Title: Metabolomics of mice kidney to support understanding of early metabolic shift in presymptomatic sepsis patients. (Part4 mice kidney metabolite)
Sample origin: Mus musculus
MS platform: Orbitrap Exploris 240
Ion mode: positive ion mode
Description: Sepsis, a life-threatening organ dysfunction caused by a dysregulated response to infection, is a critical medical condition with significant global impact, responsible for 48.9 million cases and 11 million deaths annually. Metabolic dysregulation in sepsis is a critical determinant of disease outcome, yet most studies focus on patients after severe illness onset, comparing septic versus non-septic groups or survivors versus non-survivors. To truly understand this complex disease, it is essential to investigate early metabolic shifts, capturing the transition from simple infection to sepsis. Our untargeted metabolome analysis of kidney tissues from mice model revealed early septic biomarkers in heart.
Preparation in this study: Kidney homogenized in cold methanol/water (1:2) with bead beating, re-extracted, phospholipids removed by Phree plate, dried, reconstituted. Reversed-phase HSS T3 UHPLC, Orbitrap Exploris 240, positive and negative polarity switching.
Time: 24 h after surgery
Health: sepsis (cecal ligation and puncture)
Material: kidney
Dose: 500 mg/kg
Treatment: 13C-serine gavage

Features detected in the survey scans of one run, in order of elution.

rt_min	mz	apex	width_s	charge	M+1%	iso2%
6.01	177.112	2.0e5	3	-	-	-
6.01	195.113	1.8e5	3	-	-	-
6.01	476.624	1.8e5	3	-	-	-
6.01	496.241	1.4e5	3	-	-	-
6.02	538.811	1.1e6	3	2	57	-
6.02	304.187	6.2e5	3	-	-	-
6.02	317.179	5.2e5	3	3	68	-
6.02	274.212	4.6e5	3	-	-	-
6.02	326.169	4.1e5	3	-	-	-
6.02	219.134	4.1e5	3	-	-	-
6.02	359.229	3.4e5	3	-	-	-
6.02	229.118	2.0e5	3	-	-	-
6.02	375.767	1.9e5	3	-	-	-
6.02	714.433	1.4e5	3	-	-	-
6.03	575.818	1.4e6	3	2	59	-
6.03	302.208	9.2e5	4	1	13	-
6.03	384.214	6.0e5	3	3	60	-
6.03	401.287	4.9e5	3	-	-	-
6.03	510.267	4.5e5	3	3	74	-
6.03	351.243	4.1e5	3	3	66	-
6.03	178.134	2.9e5	3	-	-	-
6.03	324.190	2.5e5	4	-	-	-
6.03	213.160	2.5e5	5	-	-	-
6.03	436.709	1.8e5	3	-	-	-
6.03	486.254	1.6e5	3	-	-	-
6.03	625.858	1.5e5	3	-	-	-
6.04	648.689	8.1e5	3	3	99	-
6.04	553.802	5.8e5	3	2	53	-
6.04	296.158	4.4e5	3	-	-	-
6.04	474.292	4.2e5	3	-	-	-
6.04	636.892	3.2e5	2	-	-	-
6.04	728.096	2.8e5	3	3	122	-
6.04	455.741	2.7e5	2	-	-	-
6.04	546.575	2.2e5	3	-	-	-
6.04	628.378	2.0e5	3	-	-	-
6.04	434.250	1.9e5	3	-	-	-
6.04	431.235	1.7e5	3	-	-	-
6.04	616.666	1.4e5	3	3	88	-
6.05	292.133	5.9e5	3	-	-	-
6.05	104.053	4.1e5	3	-	-	-
6.05	313.186	3.2e5	5	-	-	-
6.05	257.093	3.1e5	3	-	-	-
6.05	449.261	2.9e5	7	2	46	-
6.05	570.349	2.8e5	3	-	-	-
6.05	553.299	2.6e5	3	-	-	-
6.05	489.277	2.5e5	3	-	-	-
6.05	428.274	2.2e5	4	-	-	-
6.05	398.738	1.8e5	3	-	-	-
6.05	742.728	1.5e5	3	-	-	-
6.06	442.757	6.0e5	3	2	48	-
6.06	597.763	5.3e5	3	-	-	-
6.06	570.697	4.4e5	3	3	95	-
6.06	771.154	3.4e5	3	-	-	-
6.06	451.267	3.1e5	3	-	-	-
6.06	587.315	3.0e5	3	-	-	-
6.06	453.258	2.3e5	3	-	-	-
6.06	375.188	2.2e5	4	-	-	-
6.06	501.340	2.0e5	3	-	-	-
6.06	770.904	1.9e5	3	2	125	-
6.06	456.767	1.8e5	3	-	-	-
6.06	430.302	1.7e5	5	-	-	-
6.06	771.656	1.5e5	4	-	-	-
6.07	469.277	6.6e5	3	-	-	-
6.07	260.161	4.2e5	3	-	-	-
6.07	612.387	3.7e5	3	3	115	-
6.07	643.342	3.6e5	3	-	-	-
6.07	135.102	3.6e5	7	-	-	-
6.07	617.027	3.4e5	3	-	-	-
6.07	822.736	3.3e5	3	3	136	-
6.07	553.651	3.0e5	3	3	61	-
6.07	117.091	2.6e5	7	-	-	-
6.07	536.828	2.6e5	3	-	-	-
6.07	545.306	2.3e5	2	-	-	-
6.07	356.211	2.1e5	3	-	-	-
6.07	503.289	1.8e5	5	-	-	-
6.07	592.816	1.7e5	3	-	-	-
6.07	423.225	1.6e5	3	-	-	-
6.07	541.964	1.6e5	3	-	-	-
6.07	157.083	1.5e5	5	-	-	-
6.07	580.825	1.5e5	3	-	-	-
6.08	605.693	1.0e6	3	3	88	-
6.08	656.392	7.4e5	3	2	68	-
6.08	302.111	6.0e5	3	-	-	-
6.08	515.282	3.3e5	3	-	-	-
6.08	563.666	3.0e5	3	3	124	-
6.08	263.103	3.0e5	3	-	-	-
6.08	537.265	2.9e5	3	-	-	-
6.08	471.256	2.7e5	3	-	-	-
6.08	527.219	2.7e5	3	-	-	-
6.08	513.310	2.4e5	3	-	-	-
6.08	572.313	1.6e5	3	-	-	-
6.08	584.329	1.6e5	3	-	-	-
6.08	434.780	1.4e5	3	-	-	-
6.08	648.014	1.4e5	3	-	-	-
6.09	386.719	9.3e5	3	2	39	-
6.09	511.250	8.5e5	3	2	55	-
6.09	571.286	7.2e5	3	2	64	-
6.09	447.738	5.3e5	3	2	48	-
6.09	407.266	4.1e5	3	-	-	-
6.09	361.208	3.9e5	3	-	-	-
6.09	529.346	3.8e5	3	-	-	-
6.09	336.159	3.4e5	3	-	-	-
6.09	374.169	3.3e5	3	-	-	-
6.09	349.697	2.3e5	4	-	-	-
6.09	406.901	2.1e5	3	-	-	-
6.09	328.161	2.1e5	3	-	-	-
6.09	382.197	2.0e5	3	-	-	-
6.11	274.213	9.4e5	3	-	-	-
6.11	332.218	7.9e5	3	-	-	-
6.11	609.848	7.2e5	3	2	66	-
6.11	614.343	5.5e5	3	3	113	-
6.11	377.186	3.4e5	3	-	-	-
6.11	223.118	3.0e5	4	-	-	-
6.11	213.160	2.7e5	6	-	-	-
6.11	388.255	2.5e5	3	-	-	-
6.11	646.673	2.3e5	2	-	-	-
6.11	187.108	1.9e5	3	-	-	-
6.11	686.348	1.8e5	4	-	-	-
6.11	507.245	1.7e5	3	-	-	-
6.11	548.948	1.6e5	3	-	-	-
6.11	428.774	1.4e5	5	-	-	-
6.12	86.096	1.1e6	4	-	-	-
6.12	574.330	9.6e5	3	2	65	-
6.12	326.168	3.3e5	3	-	-	-
6.12	690.383	2.8e5	5	2	70	-
6.12	277.118	2.3e5	3	-	-	-
6.12	316.127	2.1e5	3	-	-	-
6.12	701.026	2.1e5	3	3	67	-
6.12	668.029	2.0e5	5	3	144	-
6.12	158.118	2.0e5	5	-	-	-
6.13	502.290	8.5e5	3	2	51	-
6.13	601.330	6.8e5	3	2	67	-
6.13	223.108	6.6e5	3	-	-	-
6.13	393.221	5.5e5	3	-	-	-
6.13	570.640	5.0e5	3	-	-	-
6.13	290.171	5.0e5	5	-	-	-
6.13	348.177	4.2e5	3	-	-	-
6.13	458.309	2.9e5	3	-	-	-
6.13	322.176	2.8e5	3	-	-	-
6.13	670.355	2.8e5	3	-	-	-
6.13	113.096	2.7e5	5	-	-	-
6.13	222.149	2.7e5	3	-	-	-
6.13	576.335	2.7e5	3	-	-	-
6.13	507.310	2.5e5	3	-	-	-
6.13	619.374	2.4e5	3	2	71	-
6.13	306.148	2.4e5	3	-	-	-
6.13	656.343	2.3e5	3	-	-	-
6.13	332.693	2.1e5	3	-	-	-
6.13	115.075	1.5e5	5	-	-	-
6.13	95.085	1.4e5	7	-	-	-
6.14	203.139	1.1e6	3	-	-	-
6.14	276.134	9.6e5	3	-	-	-
6.14	401.251	8.5e5	3	-	-	-
6.14	225.121	7.2e5	5	-	-	-
6.14	408.235	6.8e5	3	2	38	-
6.14	484.733	5.2e5	3	-	-	-
6.14	640.839	3.8e5	3	2	73	-
6.14	689.352	3.6e5	3	3	86	-
6.14	445.636	3.3e5	7	3	85	-
6.14	132.102	3.2e5	3	-	-	-
6.14	395.733	3.2e5	3	-	-	-
6.14	164.074	2.9e5	3	-	-	-
6.14	313.186	2.7e5	3	-	-	-
6.14	656.378	2.6e5	3	-	-	-
6.14	598.016	2.5e5	3	3	104	-
6.14	616.367	2.1e5	3	-	-	-
6.14	410.192	2.0e5	3	-	-	-
6.14	634.899	1.7e5	3	-	-	-
6.14	748.039	1.4e5	3	-	-	-
6.14	150.058	1.4e5	4	-	-	-
6.15	352.187	1.4e6	3	1	19	-
6.15	414.236	1.1e6	3	3	61	-
6.15	677.390	1.1e6	3	3	117	-
6.15	314.181	1.1e6	3	-	-	-
6.15	585.292	1.0e6	3	3	90	-
6.15	297.154	8.6e5	3	-	-	-
6.15	474.293	8.5e5	3	-	-	-
6.15	374.169	8.1e5	3	-	-	-
6.15	302.208	8.1e5	3	-	-	-
6.15	227.079	8.0e5	3	-	-	-
6.15	508.544	7.7e5	3	-	-	-
6.15	508.276	7.3e5	3	-	-	-
6.15	400.201	6.8e5	3	-	-	-
6.15	146.060	6.6e5	3	-	-	-
6.15	435.273	6.1e5	5	-	-	-
6.15	556.831	5.3e5	3	-	-	-
6.15	508.795	5.0e5	4	-	-	-
6.15	508.296	4.8e5	3	-	-	-
6.15	776.369	4.7e5	3	2	84	-
6.15	199.058	4.7e5	5	-	-	-
6.15	487.240	3.8e5	3	-	-	-
6.15	684.783	3.8e5	3	3	128	-
6.15	563.797	3.7e5	3	2	61	-
6.15	331.198	3.2e5	4	-	-	-
6.15	366.203	3.0e5	3	-	-	-
6.15	520.316	2.7e5	3	-	-	-
6.15	443.753	2.7e5	3	-	-	-
6.15	667.289	2.6e5	3	-	-	-
6.15	262.119	2.5e5	3	-	-	-
6.15	324.190	2.4e5	4	-	-	-
